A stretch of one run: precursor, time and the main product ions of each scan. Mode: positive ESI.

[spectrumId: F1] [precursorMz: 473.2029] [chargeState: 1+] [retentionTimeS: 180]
96.0555(28)
135.0439(999)
352.1290(392)

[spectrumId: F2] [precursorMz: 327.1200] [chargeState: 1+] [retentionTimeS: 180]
135.0664(326)
205.0831(29)
257.1032(977)
327.1199(999)

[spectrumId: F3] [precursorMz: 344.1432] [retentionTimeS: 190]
114.1188(19)
123.1317(21)
135.0663(101)
136.0700(91)
137.0733(27)
191.0564(22)
198.0620(24)
233.1096(41)
258.1061(93)
259.1089(141)
260.1110(292)
275.7023(20)
287.1137(36)
292.8271(20)
313.0924(54)
344.1434(999)

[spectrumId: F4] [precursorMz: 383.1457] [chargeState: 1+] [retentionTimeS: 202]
101.8939(56)
160.9280(66)
163.0612(238)
187.0228(52)
261.1099(201)
285.0980(310)
357.3058(64)
383.1467(999)

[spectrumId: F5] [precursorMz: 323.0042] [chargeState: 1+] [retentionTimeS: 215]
172.0992(9)
196.0992(133)
228.0891(204)
323.0038(999)

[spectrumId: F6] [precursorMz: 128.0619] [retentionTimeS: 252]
55.0548(315)
57.0704(34)
67.0545(33)
69.0702(999)
82.0653(48)
86.9641(21)
91.0544(39)
117.0701(41)
128.0621(970)

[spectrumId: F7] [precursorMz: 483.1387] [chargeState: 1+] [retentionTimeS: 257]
118.0862(999)
358.7996(23)
366.1466(116)
373.0149(24)
483.1382(291)

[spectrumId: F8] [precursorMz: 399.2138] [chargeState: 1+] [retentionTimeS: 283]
64.9779(108)
67.0546(203)
70.0655(63)
79.0544(177)
81.0700(241)
84.8795(63)
91.0544(90)
93.0700(137)
95.0856(132)
98.9840(109)
105.0698(172)
107.0852(156)
119.0855(103)
131.0858(74)
132.9678(65)
145.1006(79)
149.1322(87)
155.0099(126)
173.1315(67)
194.9358(69)
259.7551(71)
262.9236(140)
381.2041(209)
384.9012(61)
399.2155(999)

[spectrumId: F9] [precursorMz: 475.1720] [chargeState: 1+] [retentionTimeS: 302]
67.0547(12)
135.0438(21)
211.0979(12)
241.1083(13)
269.1031(376)
353.1342(13)
391.1396(560)
475.1721(999)

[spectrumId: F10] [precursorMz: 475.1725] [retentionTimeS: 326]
67.0545(16)
69.0702(17)
81.0698(28)
86.0602(21)
91.0541(26)
95.0853(20)
98.0660(12)
105.0700(12)
119.0850(14)
131.0856(12)
133.1003(12)
135.0431(17)
135.1171(15)
145.1001(11)
155.0106(13)
172.9524(30)
239.0910(14)
241.1095(23)
269.1031(385)
295.2836(15)
353.1324(20)
391.1399(554)
407.2131(24)
457.2043(30)
475.1721(999)

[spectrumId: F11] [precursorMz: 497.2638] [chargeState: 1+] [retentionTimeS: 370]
60.0812(22)
86.0965(110)
87.0997(24)
104.1069(33)
124.9997(45)
158.9817(22)
176.9923(64)
184.0733(999)
185.0768(260)
259.1152(26)
327.0968(27)
479.2541(22)
497.2643(188)

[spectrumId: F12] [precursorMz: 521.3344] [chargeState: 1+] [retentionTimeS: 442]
85.0589(57)
91.0541(94)
93.0695(70)
105.0700(82)
142.8770(65)
168.0786(132)
182.1537(190)
210.7635(59)
251.1685(70)
255.9584(61)
258.2072(64)
475.5546(66)
480.3149(97)
521.3346(999)

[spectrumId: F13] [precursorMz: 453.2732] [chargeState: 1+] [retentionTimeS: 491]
81.0699(42)
120.9662(66)
163.0726(157)
175.9530(40)
176.9919(238)
283.8154(39)
420.9456(45)
453.2738(999)

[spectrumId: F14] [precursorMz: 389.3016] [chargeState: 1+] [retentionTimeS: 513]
53.9079(259)
55.0547(274)
67.0545(264)
69.0702(870)
81.0702(761)
83.0856(551)
85.0156(338)
93.0702(447)
95.0856(999)
109.1010(390)
115.1026(295)
137.1320(432)
157.1010(596)
166.7989(295)
249.1644(521)
323.2702(360)

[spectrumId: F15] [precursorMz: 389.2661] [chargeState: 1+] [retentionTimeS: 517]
69.0702(126)
95.0853(165)
97.0407(103)
157.1008(120)
183.1172(156)
207.9269(110)
223.1479(106)
249.1639(156)
250.1718(118)
277.0745(109)
305.1525(97)
371.2535(164)
389.2663(999)

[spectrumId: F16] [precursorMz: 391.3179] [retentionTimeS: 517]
83.0855(999)
92.0089(522)
113.9133(570)
116.8775(673)
127.9896(561)
268.7051(636)
269.7939(561)
292.3094(559)

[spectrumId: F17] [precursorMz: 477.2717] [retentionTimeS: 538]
57.0706(25)
124.9373(35)
139.8229(26)
153.0548(205)
239.3006(26)
365.1913(146)
477.2701(999)

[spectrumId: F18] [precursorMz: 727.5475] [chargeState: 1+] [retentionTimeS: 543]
255.1573(49)
377.2651(155)
395.2767(999)
425.8090(39)
727.5472(153)

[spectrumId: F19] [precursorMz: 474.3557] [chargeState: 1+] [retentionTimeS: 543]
55.9461(36)
57.0703(59)
249.0677(190)
250.0703(175)
305.1292(210)
306.1339(254)
361.1940(254)
362.1951(585)
362.2326(83)
418.2574(182)
427.7949(65)
474.3553(999)

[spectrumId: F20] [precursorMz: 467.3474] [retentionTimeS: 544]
120.9661(257)
158.9817(190)
176.9921(999)
269.1834(97)
467.3489(890)

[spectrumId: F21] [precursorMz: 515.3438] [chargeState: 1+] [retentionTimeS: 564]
55.0547(117)
69.0702(137)
81.0702(98)
83.0858(126)
95.0859(92)
104.9680(111)
122.9783(103)
136.8564(49)
293.0656(50)
393.6728(53)
419.0762(54)
457.0763(58)
497.3342(92)
515.3436(999)

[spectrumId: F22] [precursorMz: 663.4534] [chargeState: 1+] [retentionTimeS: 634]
57.0704(392)
129.1232(58)
211.1306(71)
327.0772(490)
383.1403(592)
439.2029(795)
471.5016(69)
495.2654(999)
498.0743(63)
551.3261(364)
568.4056(83)
607.3909(170)
627.9054(70)

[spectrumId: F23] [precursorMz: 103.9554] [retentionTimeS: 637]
60.0813(63)
62.9295(999)

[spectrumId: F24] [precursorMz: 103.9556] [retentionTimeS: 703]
60.0813(50)
62.9295(999)

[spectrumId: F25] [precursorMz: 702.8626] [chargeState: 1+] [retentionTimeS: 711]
90.9766(564)
158.9640(670)
226.9514(999)
294.9390(37)
362.9255(122)

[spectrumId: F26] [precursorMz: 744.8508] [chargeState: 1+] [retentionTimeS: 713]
64.9778(487)
90.9767(54)
158.9643(58)
200.9520(999)
226.9528(63)
283.3396(27)
336.9263(245)
404.9157(66)

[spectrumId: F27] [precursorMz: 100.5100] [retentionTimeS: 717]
57.9353(170)
58.9431(50)
59.0608(152)
59.9307(999)
72.9374(93)
75.9456(70)
89.0020(436)
90.9476(54)
93.9559(67)
98.0072(172)

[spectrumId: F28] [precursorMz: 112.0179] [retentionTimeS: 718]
70.9420(790)
79.9966(26)
88.0043(55)
88.9524(513)
89.0019(999)
97.0095(25)
98.0072(414)
106.9629(135)

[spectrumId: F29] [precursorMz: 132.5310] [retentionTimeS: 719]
60.0811(36)
62.9294(62)
63.9278(51)
72.9374(264)
73.0286(116)
73.9378(21)
79.9964(32)
88.0042(90)
89.0020(999)
90.9033(29)
90.9477(176)
91.9034(26)
97.0088(55)
98.0072(468)
99.0032(97)
100.0243(81)
101.0113(38)
107.0124(24)
108.9581(47)
112.0179(21)
113.9636(137)
115.9642(21)
117.9594(185)
118.0344(27)
118.9674(36)
121.9660(47)
122.0192(203)
122.9640(41)

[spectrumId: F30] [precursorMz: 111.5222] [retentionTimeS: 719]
70.9420(999)
88.0042(569)
88.9523(710)
89.0019(574)
97.0095(213)
98.0072(235)
106.9628(182)

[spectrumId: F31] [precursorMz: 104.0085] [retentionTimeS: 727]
58.0656(31)
60.9869(42)
62.9295(288)
78.9972(144)
97.0076(999)
99.0032(79)

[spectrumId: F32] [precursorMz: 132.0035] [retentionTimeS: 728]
62.9294(140)
72.9374(999)
73.0286(35)
88.0042(216)
89.0019(81)
90.9032(145)
90.9477(645)
97.0094(124)
98.0072(36)
99.0032(166)
108.9139(24)
108.9582(177)
113.9636(670)
115.9638(35)
121.9660(134)
122.0191(367)

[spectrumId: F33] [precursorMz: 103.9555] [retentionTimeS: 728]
58.0656(28)
60.9869(56)
62.9295(304)
78.9972(148)
97.0076(999)
99.0032(77)

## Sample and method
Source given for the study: environmental samples
MS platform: Q Exactive
Method: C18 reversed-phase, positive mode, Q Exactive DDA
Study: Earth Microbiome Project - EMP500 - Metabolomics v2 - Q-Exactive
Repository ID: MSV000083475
